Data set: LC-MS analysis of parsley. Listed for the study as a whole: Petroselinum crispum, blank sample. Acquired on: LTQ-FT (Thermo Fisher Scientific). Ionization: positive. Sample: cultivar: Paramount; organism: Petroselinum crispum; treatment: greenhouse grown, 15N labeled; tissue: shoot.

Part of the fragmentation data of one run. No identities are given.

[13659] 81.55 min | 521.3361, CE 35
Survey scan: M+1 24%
185.0028  39; 186.1287  7; 503.5042  26; 504.4227  100

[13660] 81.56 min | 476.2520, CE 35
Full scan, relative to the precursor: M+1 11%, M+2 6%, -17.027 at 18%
271.1418  20; 272.1723  31; 277.1361  36; 297.2761  11; 327.2668  10; 351.0278  43; 368.7795  25; 430.4195  11; 458.4098  94; 459.1999  100

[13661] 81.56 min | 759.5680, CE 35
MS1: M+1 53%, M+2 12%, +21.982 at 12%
434.8193  44; 485.3174  46; 503.5878  100; 527.0452  62; 597.4125  82; 655.4083  41; 671.6152  72; 700.0834  45; 713.2188  42; 740.7446  40

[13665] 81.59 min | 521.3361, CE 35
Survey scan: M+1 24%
184.9784  47; 186.0122  7; 503.3426  57; 504.3273  100

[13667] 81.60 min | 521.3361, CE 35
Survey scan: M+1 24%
185.0349  20; 186.1122  8; 503.5049  5; 504.4847  17; 505.4296  100

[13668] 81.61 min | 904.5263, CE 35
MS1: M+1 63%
295.2805  42; 427.0091  29; 472.9908  28; 516.2031  60; 517.5299  34; 518.3153  100; 564.3533  27; 859.1207  28; 885.8021  39; 886.7508  78

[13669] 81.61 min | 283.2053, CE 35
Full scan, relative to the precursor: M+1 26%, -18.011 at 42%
134.9926  19; 149.0718  28; 173.1350  15; 191.1251  12; 209.0492  16; 225.1641  16; 237.1379  16; 247.1397  12; 255.0914  11; 265.1682  100

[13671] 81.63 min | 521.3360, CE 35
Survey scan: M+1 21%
185.0833  28; 186.0009  10; 187.0846  6; 503.4755  7; 504.5822  24; 505.3865  100

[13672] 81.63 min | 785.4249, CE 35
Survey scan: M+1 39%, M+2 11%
605.3937  13; 623.3502  100

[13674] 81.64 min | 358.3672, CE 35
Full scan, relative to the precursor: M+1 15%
314.3569  4; 340.3948  100

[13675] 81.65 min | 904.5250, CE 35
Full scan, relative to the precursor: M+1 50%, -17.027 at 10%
394.9199  47; 455.3722  78; 516.2229  64; 518.2340  100; 646.7176  52; 665.8721  60; 671.3151  52; 747.4803  87; 779.3492  59; 800.4096  77

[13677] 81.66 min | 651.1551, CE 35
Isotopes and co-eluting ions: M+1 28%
271.0880  100; 433.1340  7; 519.1784  56; 565.1158  5

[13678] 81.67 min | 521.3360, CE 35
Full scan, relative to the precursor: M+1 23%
185.0047  22; 186.0051  9; 187.1109  6; 505.4220  100

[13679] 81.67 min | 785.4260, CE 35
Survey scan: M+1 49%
605.4280  14; 623.3936  100

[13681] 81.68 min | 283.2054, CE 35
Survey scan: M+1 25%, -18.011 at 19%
135.0141  18; 149.1465  42; 173.1088  27; 191.1649  14; 209.0869  13; 223.1071  15; 237.0837  13; 247.3034  15; 255.1987  19; 265.2297  100

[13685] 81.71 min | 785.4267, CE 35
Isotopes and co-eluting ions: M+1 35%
605.3768  14; 623.3669  100

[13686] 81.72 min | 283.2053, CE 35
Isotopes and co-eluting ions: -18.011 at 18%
135.0110  30; 149.1061  55; 173.1097  27; 209.2304  24; 223.0846  14; 225.2574  26; 237.1069  19; 247.2122  20; 255.2117  17; 265.1552  100

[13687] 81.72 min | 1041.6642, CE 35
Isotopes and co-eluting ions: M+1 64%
502.7401  4; 503.4792  37; 521.3613  100; 535.4224  12; 625.2266  5

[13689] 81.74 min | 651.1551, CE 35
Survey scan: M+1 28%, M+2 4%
271.0410  100; 519.0939  59; 565.0860  5

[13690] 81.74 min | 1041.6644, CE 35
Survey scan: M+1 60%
503.3850  35; 521.3237  100; 535.3701  5; 625.3019  9

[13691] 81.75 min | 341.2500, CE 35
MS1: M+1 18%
135.0361  4; 247.2772  5; 323.2779  100

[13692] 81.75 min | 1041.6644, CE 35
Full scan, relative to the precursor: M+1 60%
503.3500  37; 504.3441  34; 521.2538  100; 522.3443  69; 535.3457  12; 625.7967  5

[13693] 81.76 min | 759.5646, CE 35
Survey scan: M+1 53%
363.2397  80; 371.9101  39; 452.1816  34; 465.2403  34; 559.5057  67; 597.2802  100; 635.0181  45; 647.1799  35; 741.0801  86; 741.7718  44

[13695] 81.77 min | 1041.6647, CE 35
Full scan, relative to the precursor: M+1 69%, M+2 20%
503.3263  37; 521.2566  100; 535.3442  6; 625.2717  11

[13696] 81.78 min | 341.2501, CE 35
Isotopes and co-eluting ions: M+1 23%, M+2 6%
135.1325  4; 247.2740  5; 323.2101  100

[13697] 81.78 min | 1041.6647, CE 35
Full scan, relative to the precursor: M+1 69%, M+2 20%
503.3359  47; 504.4804  29; 521.3151  100; 522.4896  89; 535.4912  7; 625.2682  7; 626.2889  8; 982.6642  4

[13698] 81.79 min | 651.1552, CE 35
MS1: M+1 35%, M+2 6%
271.0797  95; 272.1403  100; 434.1110  6; 476.0330  6; 519.1363  28; 520.1460  97; 565.7332  4; 566.3459  6; 633.1558  5

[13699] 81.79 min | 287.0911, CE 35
202.1593  8; 202.9686  100

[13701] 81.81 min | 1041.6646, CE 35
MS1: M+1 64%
503.3470  39; 504.4006  19; 521.3427  100; 522.4073  55; 535.2971  7; 536.3698  8; 625.1864  9; 626.2103  5

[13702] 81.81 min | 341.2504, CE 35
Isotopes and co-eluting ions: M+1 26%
247.2985  5; 323.2283  100

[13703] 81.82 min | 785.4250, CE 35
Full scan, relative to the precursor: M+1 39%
606.3883  18; 623.5428  29; 624.4016  100

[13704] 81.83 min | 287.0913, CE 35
202.1093  5; 203.0262  100

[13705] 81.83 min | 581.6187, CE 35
286.9327  35; 385.2684  29; 450.7501  30; 511.8091  31; 521.2249  32; 535.7528  28; 545.4886  30; 546.4477  25; 563.0386  100; 563.7814  46

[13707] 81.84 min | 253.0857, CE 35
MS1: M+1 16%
129.0454  15; 150.9580  100; 179.1267  5; 197.0964  6; 207.1247  5; 211.0738  5; 225.1675  17; 235.1910  16; 238.0243  15; 253.0872  70

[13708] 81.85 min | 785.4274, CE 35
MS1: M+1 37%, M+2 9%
605.8158  11; 606.5693  9; 623.3098  22; 624.3417  100

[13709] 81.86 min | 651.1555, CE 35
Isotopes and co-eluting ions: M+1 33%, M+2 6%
271.0793  100; 272.0925  89; 434.1124  7; 476.1877  5; 502.1578  5; 519.1945  26; 520.1360  85; 566.0408  7; 634.3605  5

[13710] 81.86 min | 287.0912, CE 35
202.9309  100

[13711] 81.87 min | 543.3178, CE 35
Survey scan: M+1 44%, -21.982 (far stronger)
483.2471  100; 525.2659  9

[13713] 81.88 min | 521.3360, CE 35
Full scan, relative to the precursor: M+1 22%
185.0448  32; 503.3450  100

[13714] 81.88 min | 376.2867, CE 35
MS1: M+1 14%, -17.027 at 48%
226.1837  100; 272.1936  44; 284.7850  51; 288.1673  62; 316.1380  54; 333.0354  50; 340.0532  40; 344.4032  40; 357.7433  50; 361.3203  57

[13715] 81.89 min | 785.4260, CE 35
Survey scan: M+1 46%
605.4547  4; 606.3766  17; 623.6078  38; 624.4391  100

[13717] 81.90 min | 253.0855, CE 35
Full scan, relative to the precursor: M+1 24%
128.9618  15; 151.0041  100; 167.2070  6; 192.9683  11; 194.0064  6; 197.2301  8; 211.1483  5; 224.9911  19; 235.2040  17; 237.9863  19

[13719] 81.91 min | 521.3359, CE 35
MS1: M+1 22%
185.1103  30; 503.3358  100

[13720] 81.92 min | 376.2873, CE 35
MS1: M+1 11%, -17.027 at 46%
166.9337  16; 215.2676  15; 223.0961  14; 226.2618  20; 317.1927  22; 340.1623  17; 348.1975  21; 358.2885  100; 361.9799  17; 366.9441  32

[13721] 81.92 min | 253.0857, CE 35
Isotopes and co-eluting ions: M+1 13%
128.9798  7; 151.0309  100; 193.0866  5; 197.0078  8; 207.0520  8; 225.1084  17; 235.1221  17; 238.0881  15

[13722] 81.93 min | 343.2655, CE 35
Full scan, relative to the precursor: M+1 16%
307.3435  6; 314.3571  17; 315.3707  6; 325.3128  100

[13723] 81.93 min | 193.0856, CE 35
104.9595  5; 134.9551  20; 139.0016  7; 150.9801  8; 160.9956  10; 162.9932  100; 164.9492  58; 174.9273  4

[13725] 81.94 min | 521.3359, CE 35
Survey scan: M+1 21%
184.9819  29; 503.3862  100

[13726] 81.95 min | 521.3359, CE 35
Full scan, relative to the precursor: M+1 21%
184.9751  46; 186.0949  6; 503.3629  51; 504.3533  100

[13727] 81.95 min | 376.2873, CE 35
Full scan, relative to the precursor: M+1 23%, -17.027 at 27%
175.1437  28; 263.9114  16; 282.9496  15; 316.2708  14; 319.0794  17; 331.0401  15; 331.9401  19; 340.3925  15; 358.3508  100; 366.6848  14

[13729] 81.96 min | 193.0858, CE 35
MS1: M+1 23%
104.9456  5; 107.0515  4; 135.0505  21; 138.9340  5; 151.0083  8; 151.9947  4; 161.0741  10; 162.9868  100; 165.0033  60; 175.0701  5

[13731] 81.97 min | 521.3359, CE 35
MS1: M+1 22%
184.9700  60; 186.1341  8; 503.3797  88; 504.3926  100

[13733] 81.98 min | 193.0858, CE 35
104.9213  5; 107.0211  4; 135.0036  19; 139.0217  6; 151.0282  8; 151.8916  5; 161.0130  8; 162.9990  100; 164.9883  61; 175.0480  5

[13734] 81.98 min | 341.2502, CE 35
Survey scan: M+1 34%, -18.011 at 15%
307.2902  7; 314.3305  13; 315.3589  5; 324.3541  16; 325.2585  100

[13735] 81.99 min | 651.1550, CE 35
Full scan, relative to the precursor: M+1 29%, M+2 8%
271.1037  97; 272.1172  83; 434.1147  5; 474.9910  4; 476.0786  6; 519.2109  26; 520.1461  100; 566.1325  14

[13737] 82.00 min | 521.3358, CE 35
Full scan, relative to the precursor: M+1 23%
185.0464  27; 186.1306  6; 504.2976  100

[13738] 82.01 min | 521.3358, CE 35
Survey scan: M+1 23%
185.0166  21; 186.0127  8; 187.0355  7; 504.5063  8; 505.4102  100

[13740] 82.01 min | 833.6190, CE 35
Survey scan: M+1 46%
337.3971  5; 419.3668  21; 497.3546  100

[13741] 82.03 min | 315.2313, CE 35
173.0453  22; 175.1397  57; 255.2000  51; 271.1490  24; 273.2330  31; 283.2342  77; 286.2716  28; 287.2160  18; 297.1783  100; 300.2562  28

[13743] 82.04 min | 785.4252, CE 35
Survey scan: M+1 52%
605.3485  14; 623.3327  100

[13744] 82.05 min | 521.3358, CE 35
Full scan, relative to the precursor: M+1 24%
185.0147  22; 186.0462  9; 186.9796  8; 504.6583  10; 505.3948  100

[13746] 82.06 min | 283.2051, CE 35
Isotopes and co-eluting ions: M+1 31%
149.1303  16; 173.1446  13; 195.0851  12; 209.0782  19; 213.2383  15; 223.2187  19; 225.0708  19; 241.1913  15; 255.1837  54; 265.1862  100

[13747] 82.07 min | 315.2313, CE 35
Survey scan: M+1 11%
173.0914  16; 175.2079  48; 255.2044  31; 265.2439  15; 271.0468  16; 283.2310  48; 296.3420  100; 297.3154  84; 300.1516  19; 301.0664  11

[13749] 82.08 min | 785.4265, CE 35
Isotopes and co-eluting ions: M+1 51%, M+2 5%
605.3438  14; 623.3231  100

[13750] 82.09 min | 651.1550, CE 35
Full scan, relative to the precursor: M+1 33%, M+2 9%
271.1002  100; 433.0959  4; 519.0597  63; 565.1107  6

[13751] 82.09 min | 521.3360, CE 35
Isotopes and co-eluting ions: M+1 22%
185.0366  26; 186.0427  10; 187.0327  4; 503.3160  4; 504.5544  22; 505.3818  100

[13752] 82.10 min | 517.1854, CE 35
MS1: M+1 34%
268.7087  29; 323.2567  52; 350.9365  39; 383.4486  22; 430.7542  38; 473.1454  38; 476.7090  38; 497.1618  56; 498.6899  100; 499.4264  49

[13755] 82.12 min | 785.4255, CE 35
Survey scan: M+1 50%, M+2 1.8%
605.3925  15; 623.3010  100

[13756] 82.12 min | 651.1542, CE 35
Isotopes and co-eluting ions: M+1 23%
271.0708  100; 433.0911  5; 519.0855  60; 565.0496  5

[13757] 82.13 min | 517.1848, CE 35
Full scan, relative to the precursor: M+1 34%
160.9883  32; 220.9433  19; 279.0530  19; 291.2705  53; 303.9371  18; 323.2460  100; 326.9458  19; 470.7275  21; 480.5586  25; 499.4489  93

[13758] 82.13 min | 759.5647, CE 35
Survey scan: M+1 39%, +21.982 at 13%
265.0916  35; 397.3114  30; 411.2685  71; 471.1933  35; 562.2304  68; 581.3578  35; 597.5267  100; 661.5575  28; 699.3404  37; 741.2566  79

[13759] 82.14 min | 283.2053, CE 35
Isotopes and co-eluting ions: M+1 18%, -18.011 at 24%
173.0371  19; 209.0911  24; 213.2106  13; 223.1337  18; 225.1145  17; 227.1084  19; 237.0898  13; 241.1711  15; 255.2176  56; 265.2135  100

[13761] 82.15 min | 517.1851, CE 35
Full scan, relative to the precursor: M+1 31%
291.2747  24; 323.1483  100; 367.0380  6; 375.3051  7; 393.2753  12; 403.0182  7; 445.3838  6; 461.0509  7; 475.4897  14; 499.2293  21

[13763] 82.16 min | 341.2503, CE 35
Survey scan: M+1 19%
247.2945  4; 323.2187  100

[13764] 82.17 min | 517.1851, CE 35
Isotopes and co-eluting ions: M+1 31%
268.2851  63; 296.3264  96; 323.0873  47; 324.2500  84; 356.1671  19; 398.9205  28; 485.0645  29; 487.5406  30; 500.4753  100; 501.2325  26

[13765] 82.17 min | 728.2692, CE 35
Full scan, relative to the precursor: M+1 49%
437.3203  56; 513.5793  63; 540.3998  46; 550.2830  45; 566.3000  42; 598.5871  92; 634.6620  48; 675.2869  44; 709.4824  72; 710.2387  100

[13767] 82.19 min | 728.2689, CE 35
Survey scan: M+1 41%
318.1324  36; 467.3943  31; 509.4497  41; 531.4195  63; 674.6902  46; 675.5197  42; 682.5333  34; 691.4922  29; 709.6940  53; 710.4435  100

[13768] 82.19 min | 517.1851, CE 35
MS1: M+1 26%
161.0341  17; 291.3011  49; 292.1138  48; 296.2812  100; 323.2609  67; 324.2565  69; 394.6823  15; 499.3203  24; 500.4070  25; 501.1894  15

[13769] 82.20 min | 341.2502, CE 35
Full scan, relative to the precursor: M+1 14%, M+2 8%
135.1159  4; 247.2506  5; 323.1612  100

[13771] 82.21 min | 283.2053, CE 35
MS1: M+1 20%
195.1527  12; 209.1631  18; 213.1744  12; 223.1579  21; 225.1596  17; 227.0641  17; 237.1056  12; 241.0669  13; 255.2156  55; 265.1486  100

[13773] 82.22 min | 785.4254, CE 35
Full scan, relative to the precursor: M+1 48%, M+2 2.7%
606.4139  16; 623.4081  26; 624.4099  100

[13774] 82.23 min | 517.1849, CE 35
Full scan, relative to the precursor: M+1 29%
291.3054  28; 292.3098  19; 323.2385  29; 324.2405  100; 334.2347  9; 367.2070  10; 434.9293  9; 499.5262  13; 500.1730  26; 500.8624  8

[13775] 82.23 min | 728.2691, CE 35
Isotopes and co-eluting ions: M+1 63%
323.2627  42; 397.3234  36; 516.2039  25; 531.2611  100; 537.3687  25; 620.7552  24; 675.0341  33; 681.5845  22; 709.4651  72; 711.5367  24

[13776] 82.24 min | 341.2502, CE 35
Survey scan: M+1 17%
247.2568  5; 323.2130  100

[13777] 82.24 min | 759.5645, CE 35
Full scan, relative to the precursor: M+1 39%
281.0539  58; 355.2478  77; 479.6945  53; 558.9986  44; 577.3510  55; 587.2808  47; 597.5802  100; 687.1375  51; 709.5850  61; 741.2062  90

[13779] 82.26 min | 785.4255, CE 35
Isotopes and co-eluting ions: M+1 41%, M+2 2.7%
605.5787  7; 606.4571  16; 623.5518  46; 624.4456  100

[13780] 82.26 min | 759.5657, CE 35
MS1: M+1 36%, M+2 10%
479.5436  56; 517.5208  66; 587.8580  60; 629.3243  92; 637.3356  59; 671.2174  100; 674.7515  51; 695.3373  47; 741.3559  99; 759.5655  62

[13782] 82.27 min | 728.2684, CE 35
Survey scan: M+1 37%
311.0731  22; 322.8571  23; 395.2264  18; 407.4559  16; 513.0989  20; 531.5486  100; 669.2077  20; 687.2656  18; 706.0741  20; 710.3845  23

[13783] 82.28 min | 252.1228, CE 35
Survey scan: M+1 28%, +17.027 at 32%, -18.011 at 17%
151.0451  28; 193.0841  100; 224.0894  4; 234.1283  7; 238.1246  5

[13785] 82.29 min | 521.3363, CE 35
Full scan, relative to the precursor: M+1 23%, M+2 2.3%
184.9575  34; 503.2988  100

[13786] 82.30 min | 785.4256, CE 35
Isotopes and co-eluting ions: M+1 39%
606.3873  16; 623.3430  25; 624.3821  100

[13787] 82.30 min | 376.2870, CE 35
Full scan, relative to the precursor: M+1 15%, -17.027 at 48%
226.2841  100; 255.1589  6; 257.0936  8; 263.1904  7; 314.2416  10; 316.3802  7; 340.3142  7; 357.1175  10; 358.2823  74; 367.3495  12

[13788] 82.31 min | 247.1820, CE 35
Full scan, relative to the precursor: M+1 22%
104.9316  68; 122.9562  100; 148.9061  18

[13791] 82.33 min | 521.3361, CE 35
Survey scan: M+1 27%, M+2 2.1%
185.1033  32; 503.3073  100

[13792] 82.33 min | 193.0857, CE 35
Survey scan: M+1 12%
105.0436  5; 135.0048  19; 138.9678  5; 150.9999  8; 161.0356  6; 162.9543  100; 164.9659  58

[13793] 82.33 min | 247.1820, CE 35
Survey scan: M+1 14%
104.9661  69; 122.9702  100; 148.9818  21

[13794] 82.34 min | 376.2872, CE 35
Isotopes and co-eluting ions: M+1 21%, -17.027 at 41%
190.9350  11; 226.2376  100; 247.2032  10; 289.0030  10; 312.6995  12; 313.7994  16; 348.6651  11; 357.3520  36; 358.3365  50; 367.3941  11

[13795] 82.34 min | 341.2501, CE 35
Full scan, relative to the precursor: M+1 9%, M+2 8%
307.2446  7; 314.3324  13; 324.3816  20; 325.2443  100

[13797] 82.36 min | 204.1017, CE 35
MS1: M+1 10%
173.9252  4; 187.9973  7; 189.0462  100

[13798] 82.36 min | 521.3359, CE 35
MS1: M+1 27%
185.0465  35; 503.3307  100
